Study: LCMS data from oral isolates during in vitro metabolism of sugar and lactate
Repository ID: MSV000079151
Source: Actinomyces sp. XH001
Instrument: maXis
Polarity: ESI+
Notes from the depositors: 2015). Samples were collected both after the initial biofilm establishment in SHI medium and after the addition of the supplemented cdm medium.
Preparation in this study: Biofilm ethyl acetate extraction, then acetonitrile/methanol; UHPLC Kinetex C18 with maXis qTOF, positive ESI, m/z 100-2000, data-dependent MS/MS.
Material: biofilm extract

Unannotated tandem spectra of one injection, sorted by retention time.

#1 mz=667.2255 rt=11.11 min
#m/z | Intensität [%]
345.1069 | 100
665.3846 | 19
347.1061 | 17
346.1132 | 16
156.1351 | 15
454.1886 | 15
169.0952 | 14
381.1841 | 14
236.0525 | 14
381.2346 | 14
163.1115 | 14
285.9871 | 13
187.0042 | 12
315.2358 | 12

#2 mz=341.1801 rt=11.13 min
#m/z | Intensität [%]
341.1787 | 100
105.0006 | 20
310.6801 | 15
121.1086 | 15
147.0567 | 12
211.0406 | 12
278.0729 | 12
205.0567 | 12
175.1526 | 12
223.2034 | 12
282.1030 | 12
208.1277 | 11
190.0318 | 11
225.0447 | 11

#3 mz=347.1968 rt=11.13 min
#m/z | Intensität [%]
347.1948 | 100
156.1369 | 27
345.1066 | 19
345.2757 | 17
184.0721 | 11
345.1735 | 10
250.2455 | 9
261.1767 | 9
305.1832 | 9
341.1738 | 9
345.2173 | 9
327.6956 | 9
309.2610 | 8
179.9951 | 8

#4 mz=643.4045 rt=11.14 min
#m/z | Intensität [%]
341.1765 | 100
342.1784 | 39
251.0553 | 12
327.2045 | 11
325.1248 | 11
493.1409 | 11
604.0563 | 10
641.3661 | 10
135.1169 | 9
256.2279 | 9
485.4547 | 9
641.3084 | 9
285.1262 | 9
329.2430 | 9

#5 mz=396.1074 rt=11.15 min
#m/z | Intensität [%]
396.1057 | 100
394.2317 | 15
341.0655 | 14
124.9717 | 12
336.1874 | 12
328.9506 | 11
131.0829 | 11
172.1158 | 11
356.0007 | 11
367.7517 | 11
161.1324 | 11
162.0280 | 11
264.1667 | 10
271.0457 | 10

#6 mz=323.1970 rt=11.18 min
#m/z | Intensität [%]
323.1950 | 100
277.0980 | 22
321.2309 | 13
172.1105 | 9
156.1368 | 8
300.0317 | 8
307.2567 | 8
145.0196 | 7
137.1323 | 7
163.0276 | 7
282.1765 | 7
108.9069 | 6
163.1165 | 6
165.0131 | 6

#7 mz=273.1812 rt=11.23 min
#m/z | Intensität [%]
273.1805 | 100
230.2180 | 17
168.1029 | 11
228.0822 | 10
183.1164 | 9
184.1196 | 9
271.3111 | 9
96.0904 | 9
158.9646 | 9
238.0840 | 9
147.1146 | 9
247.1540 | 9
247.2242 | 9
248.2252 | 9

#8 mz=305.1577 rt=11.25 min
#m/z | Intensität [%]
305.1558 | 100
285.2235 | 23
135.0798 | 15
108.0053 | 12
282.0795 | 11
148.1181 | 11
285.1714 | 11
169.1185 | 11
287.2404 | 10
288.9564 | 10
259.2311 | 10
269.2302 | 10
271.2520 | 10
141.0685 | 9

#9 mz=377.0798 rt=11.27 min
#m/z | Intensität [%]
377.0774 | 100
374.3047 | 14
375.3030 | 8
205.1580 | 7
190.9684 | 7
217.8864 | 6
259.0421 | 6
299.9110 | 5
256.9004 | 5
328.9359 | 5
311.2353 | 5
245.9290 | 5
277.1873 | 5
348.7307 | 5

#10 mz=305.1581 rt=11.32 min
#m/z | Intensität [%]
305.1568 | 100
177.1626 | 19
257.2227 | 11
173.1277 | 10
272.1476 | 9
162.9056 | 9
174.9418 | 9
224.8983 | 9
239.8992 | 9
289.2541 | 9
245.8822 | 9
287.1223 | 9
260.9257 | 8
236.2144 | 8

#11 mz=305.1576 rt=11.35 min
#m/z | Intensität [%]
305.1574 | 100
153.1324 | 13
189.1684 | 12
243.2088 | 11
303.2347 | 11
133.0611 | 11
147.1146 | 11
211.1474 | 11
123.1208 | 10
161.1300 | 10
203.1816 | 10
202.1673 | 10
137.0507 | 10
302.2972 | 10

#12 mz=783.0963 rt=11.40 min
#m/z | Intensität [%]
172.1132 | 100
444.9996 | 69
184.0741 | 53
783.0869 | 40
446.9953 | 40
116.0541 | 24
738.8168 | 15
442.2935 | 15
135.1169 | 15
682.7135 | 15
173.1214 | 14
779.5529 | 14
446.0025 | 14
576.4208 | 13

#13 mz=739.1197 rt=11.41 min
#m/z | Intensität [%]
172.1154 | 100
401.0229 | 68
739.1169 | 58
116.0528 | 34
403.0212 | 28
173.1184 | 11
404.0281 | 10
402.0240 | 8
174.1152 | 7
184.0684 | 6
405.0117 | 5
117.0584 | 4
735.5637 | 4
186.0718 | 4

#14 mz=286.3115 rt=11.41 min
#m/z | Intensität [%]
286.3099 | 100
266.1532 | 5
225.1025 | 5
186.0990 | 5
281.8891 | 5
251.9295 | 5
257.2260 | 5
268.2985 | 5
271.2398 | 5
229.1927 | 4
284.2138 | 4
151.1123 | 4
123.1165 | 4
147.1160 | 4

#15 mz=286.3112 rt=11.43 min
#m/z | Intensität [%]
286.3082 | 100
171.1146 | 11
268.1667 | 7
283.1970 | 7
222.9061 | 6
109.1001 | 6
199.1481 | 6
143.0896 | 6
189.1670 | 6
284.1655 | 6
175.1420 | 5
187.1456 | 5
147.0350 | 5
162.9081 | 5

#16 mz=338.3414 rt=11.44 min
#m/z | Intensität [%]
172.1152 | 100
116.0527 | 38
174.1105 | 13
173.1171 | 12
203.0625 | 10
317.2353 | 9
338.3438 | 8
138.9092 | 8
229.1233 | 7
278.2553 | 7
118.0423 | 7
215.0987 | 7
320.7293 | 7
225.0536 | 7

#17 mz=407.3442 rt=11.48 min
#m/z | Intensität [%]
407.3419 | 100
359.2485 | 14
152.0679 | 10
398.8815 | 10
214.9207 | 10
217.0734 | 10
314.9601 | 10
184.0683 | 10
341.2381 | 9
329.2392 | 9
166.9874 | 8
277.9632 | 8
182.0753 | 8
288.9293 | 8

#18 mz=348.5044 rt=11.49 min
#m/z | Intensität [%]
271.2440 | 100
123.1186 | 71
309.2207 | 71
184.0764 | 69
325.2251 | 68
160.9278 | 67
218.9629 | 65
273.1235 | 63
336.6617 | 63
287.2336 | 57
301.2048 | 57
320.9860 | 56
310.2241 | 54
159.1101 | 52

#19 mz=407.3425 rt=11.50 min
#m/z | Intensität [%]
407.3408 | 100
195.0939 | 11
182.0830 | 8
183.1003 | 7
116.0528 | 7
222.9627 | 7
311.1895 | 7
388.2965 | 7
297.1053 | 7
195.1328 | 6
184.0710 | 6
265.1703 | 6
161.0112 | 6
264.2669 | 6

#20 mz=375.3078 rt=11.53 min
#m/z | Intensität [%]
375.3048 | 100
270.9604 | 21
97.9921 | 20
118.0682 | 19
133.1002 | 19
211.0607 | 19
373.2794 | 19
335.2027 | 17
280.8542 | 17
299.1946 | 16
313.2178 | 16
157.0558 | 16
303.2704 | 16
301.1703 | 15

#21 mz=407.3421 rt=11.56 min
#m/z | Intensität [%]
407.3409 | 100
339.1744 | 10
107.9639 | 9
253.1059 | 8
332.2125 | 8
348.7010 | 8
264.2636 | 8
115.0537 | 8
131.0851 | 8
182.0841 | 8
163.1140 | 7
235.9821 | 7
220.1219 | 7
230.0914 | 7

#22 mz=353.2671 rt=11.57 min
#m/z | Intensität [%]
353.2642 | 100
335.2925 | 18
95.0838 | 8
195.1801 | 7
176.8927 | 6
142.1604 | 6
313.2920 | 6
127.1078 | 5
169.1160 | 5
163.0048 | 5
310.2208 | 5
120.0880 | 5
113.0771 | 5
247.1416 | 5

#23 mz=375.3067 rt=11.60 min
#m/z | Intensität [%]
373.2094 | 100
375.3068 | 87
330.9968 | 24
240.1152 | 21
329.1997 | 15
125.1209 | 15
229.9375 | 13
271.9049 | 13
227.1965 | 12
335.2430 | 12
159.1152 | 12
305.2493 | 12
316.2579 | 11
193.0948 | 10

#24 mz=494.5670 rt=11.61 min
#m/z | Intensität [%]
494.5635 | 100
309.1911 | 19
492.3988 | 16
353.1826 | 15
428.8908 | 15
492.3459 | 15
309.1176 | 14
315.0169 | 13
434.8755 | 13
135.0036 | 13
232.9258 | 13
167.9998 | 13
319.1988 | 13
145.1084 | 12

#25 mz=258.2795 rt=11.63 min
#m/z | Intensität [%]
258.2796 | 100
121.0648 | 59
208.1506 | 42
217.1116 | 34
115.0516 | 32
101.0575 | 27
256.2693 | 27
201.1669 | 26
227.0674 | 25
241.1956 | 14

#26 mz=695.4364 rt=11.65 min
#m/z | Intensität [%]
367.1931 | 100
368.1980 | 25
386.2169 | 11
369.2056 | 10
185.0742 | 9
692.5560 | 9
91.0509 | 8
385.2106 | 8
343.2668 | 8
184.0809 | 8
376.3194 | 8
419.3778 | 8
147.1219 | 7
331.2212 | 7

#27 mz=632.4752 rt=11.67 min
#m/z | Intensität [%]
256.2617 | 100
632.4707 | 68
257.2690 | 18
466.7998 | 7
172.1158 | 6
258.2751 | 6
162.0508 | 6
435.1807 | 5
184.0792 | 5
561.1900 | 5
371.2368 | 5
398.3474 | 5
593.4646 | 5
221.0737 | 5

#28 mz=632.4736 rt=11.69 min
#m/z | Intensität [%]
256.2628 | 100
632.4717 | 84
257.2648 | 25
303.1832 | 7
540.4286 | 6
541.4302 | 6
274.2719 | 6
272.8968 | 5
121.0166 | 4
285.1658 | 4
399.3509 | 4
195.0577 | 4
249.1480 | 4
497.3306 | 4

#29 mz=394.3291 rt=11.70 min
#m/z | Intensität [%]
394.3252 | 100
369.3372 | 16
330.2513 | 15
229.1384 | 14
351.2179 | 14
144.0316 | 13
144.1008 | 13
327.2274 | 13
311.1994 | 13
353.2910 | 13
360.0186 | 12
369.1499 | 12
251.0868 | 12
229.9164 | 11

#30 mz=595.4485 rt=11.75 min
#m/z | Intensität [%]
309.2173 | 100
310.2179 | 49
579.5146 | 34
327.2252 | 33
329.2393 | 14
151.1319 | 12
224.9103 | 12
311.2450 | 11
442.3023 | 11
181.1584 | 11
343.2078 | 11
171.0990 | 10
307.2654 | 10
203.0623 | 10

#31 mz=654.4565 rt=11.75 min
#m/z | Intensität [%]
349.2110 | 100
654.4546 | 30
350.2128 | 25
616.1688 | 11
351.2153 | 7
369.3392 | 5
373.7141 | 5
652.3575 | 4
127.1458 | 4
350.9792 | 4
365.1419 | 4
135.0035 | 4
651.4293 | 4
489.7789 | 4

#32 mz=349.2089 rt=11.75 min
#m/z | Intensität [%]
349.2104 | 100
309.2178 | 74
310.2194 | 20
327.2253 | 14
328.2292 | 8
307.2047 | 8
214.8741 | 7
225.0835 | 6
212.0333 | 6
141.0661 | 6
147.0446 | 6
288.2397 | 5
210.9856 | 5
291.1904 | 5

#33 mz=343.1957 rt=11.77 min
#m/z | Intensität [%]
343.1937 | 100
245.0808 | 10
151.0071 | 9
305.2507 | 9
163.1572 | 8
119.0824 | 8
128.0721 | 7
133.1037 | 7
306.2443 | 7
131.0851 | 7
237.1146 | 7
221.1466 | 7
184.0771 | 7
208.9927 | 7

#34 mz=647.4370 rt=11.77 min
#m/z | Intensität [%]
343.1932 | 100
344.1971 | 29
361.2066 | 27
645.0051 | 10
362.2063 | 10
643.9941 | 7
376.3280 | 7
327.2113 | 6
211.0636 | 4
346.2081 | 4
139.0078 | 4
313.2213 | 4
180.0083 | 4
342.3603 | 4

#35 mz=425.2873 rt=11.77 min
#m/z | Intensität [%]
425.2863 | 100
387.2304 | 13
287.2774 | 12
314.1660 | 12
363.1556 | 12
411.1566 | 12
423.3246 | 12
88.9908 | 11
361.1937 | 11
181.0512 | 11
343.1967 | 11
386.2285 | 11
212.1492 | 11
327.3101 | 11

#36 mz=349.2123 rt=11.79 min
#m/z | Intensität [%]
349.2080 | 100
309.2148 | 52
310.2190 | 15
306.2513 | 9
132.0255 | 8
327.7531 | 8
347.2754 | 7
288.2295 | 7
240.1952 | 6
211.1156 | 6
95.0844 | 6
305.2456 | 6
306.1782 | 6
327.2290 | 6

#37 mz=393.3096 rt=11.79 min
#m/z | Intensität [%]
393.3060 | 100
226.2147 | 12
391.3068 | 8
150.0255 | 8
239.0584 | 8
190.8694 | 8
359.9769 | 8
311.3046 | 7
348.9946 | 7
224.9252 | 7
282.2751 | 7
216.1684 | 7
360.0071 | 7
104.9985 | 6

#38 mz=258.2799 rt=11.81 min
#m/z | Intensität [%]
258.2786 | 100
107.0827 | 32
191.0317 | 29
163.1470 | 28
241.0875 | 25
198.9432 | 24
169.1626 | 23
208.1047 | 23
221.1477 | 22
229.0782 | 22
256.2566 | 21
174.9814 | 18
220.1249 | 16

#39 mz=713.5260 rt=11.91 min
#m/z | Intensität [%]
399.2404 | 100
417.2526 | 31
400.2448 | 31
381.2304 | 20
418.2508 | 10
337.2664 | 9
371.2412 | 8
357.2338 | 7
184.0730 | 6
713.5269 | 6
401.2466 | 5
382.2265 | 5
399.2919 | 4
338.2703 | 4

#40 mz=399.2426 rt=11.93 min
#m/z | Intensität [%]
359.2278 | 100
387.0070 | 81
287.9456 | 79
328.3188 | 75
185.0063 | 74
379.2628 | 73
128.9519 | 69
199.1143 | 69
230.2452 | 69
348.2401 | 69
226.9084 | 68
337.2095 | 68
217.1056 | 64
337.3192 | 64

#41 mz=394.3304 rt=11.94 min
#m/z | Intensität [%]
394.3290 | 100
350.3003 | 34
351.3050 | 23
239.1660 | 19
347.3011 | 17
115.0558 | 15
337.2644 | 15
353.9605 | 15
267.1539 | 15
347.8058 | 14
281.2043 | 13
390.2988 | 13
392.3223 | 12
352.3102 | 12

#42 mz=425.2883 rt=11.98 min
#m/z | Intensität [%]
425.2856 | 100
291.2239 | 11
391.2823 | 11
353.0924 | 11
288.9224 | 10
423.2809 | 10
149.0957 | 9
285.2065 | 9
347.7983 | 9
350.3028 | 9
281.2243 | 8
302.1172 | 8
423.3839 | 8
294.8624 | 8

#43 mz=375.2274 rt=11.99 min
#m/z | Intensität [%]
375.2275 | 100
204.0853 | 70
366.2760 | 51
206.0811 | 48
248.8212 | 26
121.0648 | 23
174.1058 | 22
231.9031 | 22
178.9845 | 20
229.0419 | 19
331.1088 | 19
347.2881 | 19
123.0811 | 18
272.1016 | 18

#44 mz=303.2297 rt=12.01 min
#m/z | Intensität [%]
303.2268 | 100
243.2119 | 48
107.0847 | 46
143.0920 | 45
214.1686 | 41
115.9627 | 36
109.1001 | 36
209.1481 | 36
221.1624 | 36
181.1021 | 34
300.9182 | 34
255.9157 | 33
275.2425 | 33
301.2048 | 29

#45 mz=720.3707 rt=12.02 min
#m/z | Intensität [%]
393.0551 | 100
172.1151 | 55
350.3023 | 27
394.0574 | 21
116.0526 | 17
395.0515 | 12
204.0886 | 8
351.3058 | 7
173.1178 | 6
184.0739 | 6
396.0523 | 4
174.1139 | 3
188.9668 | 3

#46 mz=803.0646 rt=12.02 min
#m/z | Intensität [%]
432.9958 | 100
172.1149 | 64
434.9932 | 44
433.9969 | 27
116.0523 | 21
471.1032 | 19
473.0996 | 15
472.1093 | 10
435.9924 | 9
173.1174 | 7
803.0551 | 5
436.9903 | 3
128.1419 | 3
117.0541 | 3

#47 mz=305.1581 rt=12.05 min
#m/z | Intensität [%]
305.1570 | 100
287.2438 | 11
275.2360 | 10
205.9342 | 10
143.0872 | 10
245.1214 | 9
149.0108 | 9
158.1001 | 9
159.1227 | 8
216.9152 | 8
107.9660 | 8
260.1388 | 8
285.2336 | 8
303.2323 | 7

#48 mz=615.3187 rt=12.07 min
#m/z | Intensität [%]
615.3159 | 100
328.3203 | 16
280.0344 | 13
243.9401 | 11
327.2310 | 10
500.1618 | 9
216.9211 | 9
409.2105 | 9
485.7967 | 9
597.4468 | 9
220.1721 | 8
282.1765 | 8
295.9949 | 8
576.4831 | 8

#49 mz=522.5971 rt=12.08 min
#m/z | Intensität [%]
522.5950 | 100
270.3110 | 14
478.3379 | 13
184.0732 | 12
180.1126 | 12
201.9609 | 12
309.9824 | 11
520.5773 | 11
97.0997 | 11
263.1035 | 11
520.4094 | 10
371.0565 | 10
232.8984 | 10
389.8668 | 10

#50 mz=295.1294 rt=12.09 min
#m/z | Intensität [%]
295.1297 | 100
163.0328 | 32
265.2533 | 24
293.2654 | 21
149.0182 | 19
187.1239 | 18
239.0635 | 17
157.1207 | 16
205.0755 | 13
181.1557 | 12
124.0191 | 12
189.0426 | 11
152.0213 | 10
195.0077 | 10

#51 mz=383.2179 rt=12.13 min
#m/z | Intensität [%]
383.2161 | 100
172.1154 | 89
116.0520 | 26
173.1174 | 11
174.1116 | 8
156.1393 | 4

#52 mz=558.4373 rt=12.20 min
#m/z | Intensität [%]
256.2634 | 100
558.4335 | 89
257.2646 | 19
537.5123 | 5
398.3452 | 4
337.2135 | 4
88.0751 | 3
491.1497 | 3
102.0934 | 3
147.0688 | 3
183.0410 | 3
323.1934 | 3
260.0746 | 3
203.0881 | 3

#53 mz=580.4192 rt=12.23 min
#m/z | Intensität [%]
580.4186 | 100
282.2782 | 81
300.2891 | 28
564.5342 | 27
565.5432 | 10
417.8469 | 6
256.2737 | 6
341.1942 | 6
422.7839 | 6
301.2969 | 5
307.0356 | 5
135.0013 | 5
577.5143 | 5
234.2154 | 5

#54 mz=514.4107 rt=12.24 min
#m/z | Intensität [%]
212.2356 | 100
514.4090 | 71
354.3164 | 16
213.2385 | 14
475.3188 | 13
512.5169 | 13
471.2737 | 10
382.9036 | 10
486.4725 | 10
512.2829 | 9
253.1883 | 9
360.2528 | 9
472.2895 | 9
243.0910 | 8

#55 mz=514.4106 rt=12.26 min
#m/z | Intensität [%]
212.2359 | 100
514.4116 | 71
213.2418 | 21
354.3139 | 19
390.1065 | 14
385.2710 | 9
126.0576 | 8
147.0930 | 8
466.7395 | 8
248.0654 | 8
449.1849 | 8
245.1557 | 8
392.4016 | 8
226.9445 | 7

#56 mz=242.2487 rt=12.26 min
#m/z | Intensität [%]
242.2468 | 100
203.1412 | 18
240.1949 | 15
212.1261 | 13
181.1553 | 10
179.1151 | 10
103.0519 | 9
171.1147 | 9
222.0394 | 9
202.9662 | 8
107.9639 | 7
179.9817 | 7
222.1818 | 6

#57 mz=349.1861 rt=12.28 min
#m/z | Intensität [%]
349.1830 | 100
311.2306 | 18
161.1374 | 17
184.0753 | 16
328.7556 | 15
199.1818 | 13
147.1171 | 12
236.9277 | 12
305.0197 | 12
300.9183 | 11
174.1268 | 11
209.1885 | 11
211.9319 | 11
309.2048 | 10

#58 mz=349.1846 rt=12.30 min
#m/z | Intensität [%]
349.1837 | 100
333.2791 | 40
311.2364 | 24
309.2247 | 18
334.2778 | 18
184.0771 | 17
347.1863 | 15
238.2129 | 12
151.1147 | 12
285.2974 | 12
292.2437 | 12
347.3458 | 11
165.1204 | 11
310.7500 | 11

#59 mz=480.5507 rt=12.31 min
#m/z | Intensität [%]
480.5465 | 100
440.1331 | 27
172.1150 | 25
439.1329 | 25
442.1360 | 24
441.1313 | 23
285.0252 | 19
478.3486 | 18
169.0719 | 18
234.0355 | 17
140.1419 | 15
236.0309 | 15
477.3336 | 14
458.2029 | 14

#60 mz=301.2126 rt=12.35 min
#m/z | Intensität [%]
258.2512 | 100
301.2110 | 76
259.2529 | 32
257.2450 | 22
276.2594 | 13
185.8899 | 12
277.2603 | 11
97.1036 | 11
131.1056 | 10
103.0761 | 9
110.1023 | 9
166.1629 | 8
282.2734 | 8
239.2429 | 8

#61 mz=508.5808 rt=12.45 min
#m/z | Intensität [%]
508.5763 | 100
506.4543 | 20
131.0874 | 15
302.7890 | 13
135.0082 | 12
439.1523 | 12
470.1597 | 12
270.3123 | 11
374.7267 | 11
506.1779 | 11
471.3601 | 11
158.9596 | 11
172.1132 | 11
488.8634 | 11

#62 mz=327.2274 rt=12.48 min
#m/z | Intensität [%]
327.2271 | 100
284.2950 | 20
325.2095 | 9
285.3033 | 8
136.1228 | 6
286.3093 | 5
224.1173 | 5
227.2626 | 4
157.1008 | 4
303.1771 | 4
200.1691 | 4
324.1818 | 4
287.3216 | 4
163.1446 | 3

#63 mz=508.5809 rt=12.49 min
#m/z | Intensität [%]
508.5800 | 100
506.1749 | 23
465.1331 | 7
507.0264 | 7
483.1818 | 7
370.7425 | 7
467.2429 | 7
158.0076 | 6
223.1233 | 6
263.2070 | 6
297.1604 | 6
466.3380 | 6
376.7908 | 6
492.4564 | 6

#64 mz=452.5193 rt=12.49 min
#m/z | Intensität [%]
452.5191 | 100
450.3903 | 13
140.1388 | 11
144.1009 | 11
150.1256 | 11
196.1155 | 10
225.1225 | 10
327.2360 | 10
159.1203 | 9
173.0938 | 9
361.2962 | 9
203.1393 | 9
228.2597 | 9
120.0837 | 9

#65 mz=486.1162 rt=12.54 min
#m/z | Intensität [%]
319.1274 | 100
320.1358 | 62
257.1105 | 19
172.1147 | 15
486.1143 | 11
287.1589 | 11
124.1089 | 10
310.3048 | 10
142.0713 | 9
204.0842 | 9
312.9931 | 9
245.1059 | 8
263.0702 | 7
322.1496 | 7

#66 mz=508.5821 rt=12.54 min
#m/z | Intensität [%]
508.5789 | 100
172.1140 | 13
256.2980 | 13
465.8113 | 13
136.1090 | 12
506.5721 | 12
171.0158 | 11
194.1138 | 11
353.3097 | 11
506.4682 | 10
206.0999 | 10
313.7570 | 10
194.1554 | 10
130.1548 | 10

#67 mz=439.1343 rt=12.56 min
#m/z | Intensität [%]
172.1163 | 100
399.1920 | 71
116.0523 | 27
395.2966 | 18
173.1130 | 16
400.1941 | 14
237.1729 | 14
437.2330 | 14
336.3443 | 12
310.3079 | 12
420.2995 | 12
423.3241 | 10
351.3037 | 10
436.4039 | 10

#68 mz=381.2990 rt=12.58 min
#m/z | Intensität [%]
381.2967 | 100
172.1171 | 4
116.0557 | 4
118.0451 | 3
339.1794 | 3
122.1006 | 3
198.9993 | 3
379.3270 | 3
129.0469 | 3
343.2484 | 3
379.2880 | 2
258.1748 | 2
365.3375 | 2
314.2401 | 2

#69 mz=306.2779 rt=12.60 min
#m/z | Intensität [%]
306.2760 | 100
249.0411 | 3
206.0810 | 2
304.2605 | 2
202.8669 | 2
249.1133 | 2
116.0528 | 2
164.1425 | 2
302.0966 | 2
128.1081 | 2
149.1274 | 2
293.1223 | 2
204.0962 | 2
191.1775 | 2

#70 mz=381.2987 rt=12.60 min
#m/z | Intensität [%]
381.2963 | 100
185.0118 | 8
199.0021 | 5
172.1105 | 5
105.0723 | 3
339.2191 | 3
109.1022 | 3
129.0514 | 3
200.1436 | 3
130.0731 | 3
357.2333 | 3
127.1194 | 3
129.9846 | 3
184.0710 | 3

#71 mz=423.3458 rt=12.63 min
#m/z | Intensität [%]
423.3429 | 100
421.3262 | 23
155.0817 | 13
169.0981 | 12
282.2700 | 12
284.2497 | 12
288.9260 | 11
387.2462 | 11
186.9987 | 11
274.2595 | 11
357.1506 | 11
106.9077 | 10
244.8442 | 10
406.2207 | 10

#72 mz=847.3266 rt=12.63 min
#m/z | Intensität [%]
455.1278 | 100
457.1259 | 50
172.1150 | 33
456.1294 | 23
352.1057 | 19
156.1375 | 18
847.3251 | 15
471.1017 | 14
128.1434 | 13
458.1274 | 12
473.1038 | 11
173.1190 | 8
397.1630 | 8
268.0208 | 6

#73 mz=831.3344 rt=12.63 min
#m/z | Intensität [%]
439.1332 | 100
441.1289 | 35
184.0728 | 31
172.1151 | 24
440.1331 | 22
442.1332 | 10
140.1427 | 8
116.0529 | 7
173.1168 | 5
382.0681 | 5
146.9825 | 5
393.2040 | 5
648.4973 | 5
285.0289 | 4

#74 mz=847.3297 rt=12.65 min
#m/z | Intensität [%]
455.1287 | 100
172.1154 | 47
457.1261 | 46
456.1304 | 28
156.1367 | 16
352.1082 | 13
458.1287 | 12
847.3224 | 9
395.1599 | 9
173.1190 | 9
128.1447 | 8
471.1030 | 8
354.0999 | 7
459.1218 | 5

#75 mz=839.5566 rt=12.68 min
#m/z | Intensität [%]
447.3548 | 100
415.1896 | 81
172.1143 | 49
184.0736 | 39
448.3582 | 33
416.1929 | 29
417.1850 | 21
837.6180 | 13
835.6573 | 11
185.0776 | 10
146.9796 | 10
836.6112 | 9
653.5968 | 9
654.6205 | 8

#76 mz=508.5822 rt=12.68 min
#m/z | Intensität [%]
508.5796 | 100
116.0572 | 8
185.0797 | 8
419.3047 | 8
473.3153 | 8
506.3210 | 7
243.9421 | 7
294.2787 | 7
331.2141 | 7
488.2873 | 7
218.9543 | 6
239.9611 | 6
299.1363 | 6
373.2732 | 6

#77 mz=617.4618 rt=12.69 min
#m/z | Intensität [%]
617.4622 | 100
557.1691 | 28
321.2395 | 25
290.9391 | 24
477.9874 | 24
539.6941 | 24
540.0002 | 24
558.0189 | 23
310.3085 | 21
218.9190 | 20
415.9627 | 20
289.9555 | 19
393.9661 | 18
463.3278 | 18

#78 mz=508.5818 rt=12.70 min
#m/z | Intensität [%]
508.5822 | 100
506.4771 | 9
115.9650 | 7
344.2930 | 7
493.5214 | 7
374.2714 | 7
469.3620 | 7
505.3295 | 7
506.5606 | 7
238.2532 | 7
184.0712 | 7
284.3336 | 6
216.9300 | 6
256.2982 | 6

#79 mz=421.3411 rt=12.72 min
#m/z | Intensität [%]
421.3400 | 100
310.3102 | 8
163.1471 | 6
135.0776 | 5
128.9702 | 5
254.2536 | 5
400.0860 | 5
311.3102 | 5
371.7353 | 5
252.2298 | 4
161.1325 | 4
115.9521 | 4
389.2561 | 4
353.2388 | 4

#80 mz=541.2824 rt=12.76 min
#m/z | Intensität [%]
541.2789 | 100
538.5334 | 3
539.4535 | 2
539.6797 | 2
273.2584 | 2
539.5087 | 2
538.6723 | 2
497.4058 | 2
270.9728 | 2
174.0743 | 2
301.1081 | 2
390.7548 | 2
521.5220 | 2
311.2955 | 2

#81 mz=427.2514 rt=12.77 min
#m/z | Intensität [%]
427.2495 | 100
178.9999 | 38
180.0010 | 23
164.9832 | 22
180.9786 | 20
425.3656 | 13
195.9916 | 12
245.0497 | 10
231.0114 | 9
226.9552 | 9
425.4011 | 9
171.0521 | 9
198.0150 | 9
281.0669 | 9

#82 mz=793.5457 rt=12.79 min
#m/z | Intensität [%]
725.5575 | 100
542.4893 | 80
726.5583 | 63
543.4875 | 46
666.4818 | 46
146.9817 | 33
184.0711 | 25
793.5499 | 25
667.4906 | 17
791.5974 | 12
727.5523 | 12
471.2132 | 12
185.0757 | 12
378.9261 | 11

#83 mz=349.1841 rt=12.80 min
#m/z | Intensität [%]
184.0730 | 100
264.2671 | 87
349.1829 | 80
239.2359 | 17
256.2534 | 11
343.2837 | 10
201.1642 | 8
100.0756 | 7
124.9973 | 7
185.0679 | 7
265.2698 | 7
166.0616 | 6
247.2323 | 6
207.1699 | 6

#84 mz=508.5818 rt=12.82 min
#m/z | Intensität [%]
508.5815 | 100
506.4702 | 10
184.0710 | 8
253.0552 | 7
310.3258 | 7
506.3003 | 7
150.1255 | 6
114.9620 | 6
477.3328 | 6
255.1363 | 6
141.0141 | 6
150.9704 | 6
325.1642 | 6
270.3115 | 6

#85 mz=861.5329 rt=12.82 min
#m/z | Intensität [%]
725.5556 | 100
542.4890 | 42
666.4791 | 30
543.4960 | 29
226.9535 | 25
146.9801 | 24
667.4820 | 23
726.5653 | 20
727.5569 | 20
793.5140 | 18
859.5792 | 17
799.5160 | 16
119.0911 | 14
184.0736 | 14

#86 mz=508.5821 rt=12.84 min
#m/z | Intensität [%]
508.5803 | 100
284.3402 | 6
264.2733 | 5
97.1036 | 5
238.1638 | 5
190.1332 | 5
505.4472 | 5
505.5125 | 5
487.3638 | 5
403.7695 | 5
311.1642 | 5
233.7951 | 5
465.3216 | 5
302.2523 | 4

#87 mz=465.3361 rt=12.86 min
#m/z | Intensität [%]
465.3315 | 100
463.3492 | 13
296.1969 | 10
170.1995 | 10
159.1127 | 9
158.9640 | 9
408.2448 | 8
462.4412 | 8
321.1858 | 8
393.2850 | 8
463.3016 | 7
111.1153 | 7
422.2724 | 7
448.3313 | 7

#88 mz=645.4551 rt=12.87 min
#m/z | Intensität [%]
645.4506 | 100
200.1998 | 98
201.2022 | 44
202.2042 | 44
643.5944 | 29
338.4023 | 26
642.5458 | 26
150.1231 | 24
315.1898 | 24
642.6094 | 24
262.0811 | 24
366.2647 | 24
364.3552 | 23
485.3011 | 23

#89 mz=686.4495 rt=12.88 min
#m/z | Intensität [%]
686.4467 | 100
619.5266 | 9
494.5576 | 7
226.0550 | 7
684.8579 | 6
339.2743 | 6
135.0105 | 6
200.9554 | 6
158.9643 | 6
217.1126 | 6
250.2550 | 5
427.3055 | 5
133.9788 | 5
521.9315 | 5

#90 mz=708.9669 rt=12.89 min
#m/z | Intensität [%]
184.0731 | 100
705.5772 | 44
185.0760 | 33
708.9679 | 28
706.5874 | 18
186.0766 | 14
361.2734 | 7
564.5417 | 7
706.3886 | 6
299.1431 | 6
498.2943 | 5
420.1894 | 5
513.2609 | 5
379.3098 | 5

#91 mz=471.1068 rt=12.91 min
#m/z | Intensität [%]
431.1643 | 100
471.1048 | 87
227.0738 | 50
172.1172 | 47
432.1614 | 37
116.0535 | 32
469.3295 | 20
446.2837 | 19
173.0336 | 17
433.1579 | 17
173.1200 | 16
433.3621 | 14
466.5334 | 14
200.9530 | 13
